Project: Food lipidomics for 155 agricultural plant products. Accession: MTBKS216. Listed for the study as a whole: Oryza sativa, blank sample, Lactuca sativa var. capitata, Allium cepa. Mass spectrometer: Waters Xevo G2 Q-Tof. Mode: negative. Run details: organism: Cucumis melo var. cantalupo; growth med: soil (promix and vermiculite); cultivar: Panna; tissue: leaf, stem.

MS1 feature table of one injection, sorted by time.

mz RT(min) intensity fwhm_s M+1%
889.6888 5.93 6.9e2 5 -
732.6165 5.93 5.5e2 6 -
101.9338 5.93 2.6e2 8 -
749.6570 5.94 6.8e2 5 63
762.5942 5.94 5.0e2 6 -
781.6023 5.94 4.5e2 7 -
748.6599 5.96 6.8e2 4 -
852.6964 5.96 5.5e2 4 -
876.6422 5.96 5.4e2 6 -
762.5852 5.96 4.8e2 5 -
754.6542 5.96 3.0e2 6 -
1029.7427 5.97 6.6e2 6 -
897.6949 5.97 2.5e2 6 -
159.9732 5.98 3.2e2 10 -
694.4620 5.98 3.2e2 6 -
978.7473 5.98 3.0e2 6 -
951.5371 5.98 2.3e2 7 -
136.0501 6.00 5.1e2 4 -
299.2034 6.00 3.5e2 7 -
1044.7013 6.00 3.9e2 4 -
955.7227 6.00 2.0e2 2 -
148.0481 6.01 3.1e2 6 -
650.4996 6.02 4.4e2 4 -
144.8822 6.02 3.3e2 2 -
652.5190 6.02 2.4e2 2 -
982.6909 6.02 5.3e2 3 -
909.6921 6.02 2.6e2 5 -
845.6501 6.03 6.3e2 4 63
824.6274 6.04 6.5e2 3 -
320.7142 6.04 3.5e2 3 -
800.5520 6.04 2.2e2 5 -
134.0373 6.04 2.2e2 8 -
299.1964 6.05 4.0e2 3 -
895.6261 6.05 2.2e2 5 -
924.5995 6.06 6.4e2 5 80
889.6405 6.06 4.8e2 3 -
691.4417 6.06 3.8e2 3 -
897.6611 6.06 3.0e2 2 -
911.6022 6.07 4.8e2 5 -
847.6136 6.07 3.8e2 4 43
747.6161 6.07 3.1e2 5 -
672.4643 6.08 3.4e2 9 -
142.8791 6.08 2.8e2 4 -
839.6226 6.09 4.2e2 3 -
561.4801 6.09 3.4e2 4 -
938.5603 6.10 3.9e2 3 79
704.6162 6.11 5.7e2 5 72
959.7169 6.11 2.2e2 3 -
509.5000 6.12 7.3e2 4 -
195.8120 6.12 5.6e2 6 -
691.4400 6.12 5.1e2 7 -
1439.8986 6.12 4.1e2 4 -
694.4502 6.12 3.6e2 5 -
802.5531 6.12 3.2e2 2 -
1053.7759 6.12 2.8e2 11 -
142.8811 6.13 2.4e2 3 -
957.7119 6.14 5.0e2 5 -
871.6695 6.14 4.6e2 8 -
1081.7542 6.14 4.2e2 3 -
195.8085 6.14 4.2e2 8 -
124.0512 6.14 2.8e2 2 -
666.6324 6.15 4.1e2 3 -
653.5136 6.15 2.6e2 1 -
130.0389 6.15 1.9e2 8 -
914.7210 6.16 2.6e2 2 -
670.4477 6.17 6.0e2 3 -
742.6591 6.17 4.0e2 2 -
322.7136 6.17 2.2e2 2 -
199.8038 6.18 4.2e2 6 -
652.5149 6.18 7.5e2 4 -
902.6924 6.18 4.2e2 4 -
748.6389 6.18 3.6e2 3 -
1088.7342 6.18 2.8e2 4 -
696.4611 6.18 2.8e2 1 -
884.6761 6.18 2.6e2 3 -
792.6931 6.18 2.3e2 3 -
1058.7682 6.18 2.0e2 3 -
850.6444 6.18 7.2e2 4 64
725.6496 6.20 6.6e2 6 -
862.6787 6.20 5.4e2 3 -
144.8788 6.20 5.3e2 4 -
793.6776 6.20 4.4e2 2 -
822.6531 6.20 3.1e2 3 -
872.6885 6.20 2.3e2 3 -
121.0385 6.20 2.1e2 7 -
806.6239 6.21 6.9e2 3 -
937.5367 6.21 6.7e2 12 -
877.6656 6.21 3.9e2 4 -
800.5438 6.21 2.3e2 3 -
180.8403 6.21 6.3e2 9 -
159.9730 6.21 3.1e2 1 -
320.7164 6.21 2.4e2 2 -
691.4301 6.22 4.6e2 2 -
1006.7602 6.22 2.5e2 4 -
101.9365 6.22 2.3e2 3 -
766.6033 6.22 5.6e2 1 -
714.6213 6.22 4.4e2 3 -
792.7062 6.22 2.0e2 3 -
838.6356 6.22 3.5e2 3 -
123.0555 6.22 2.5e2 3 -
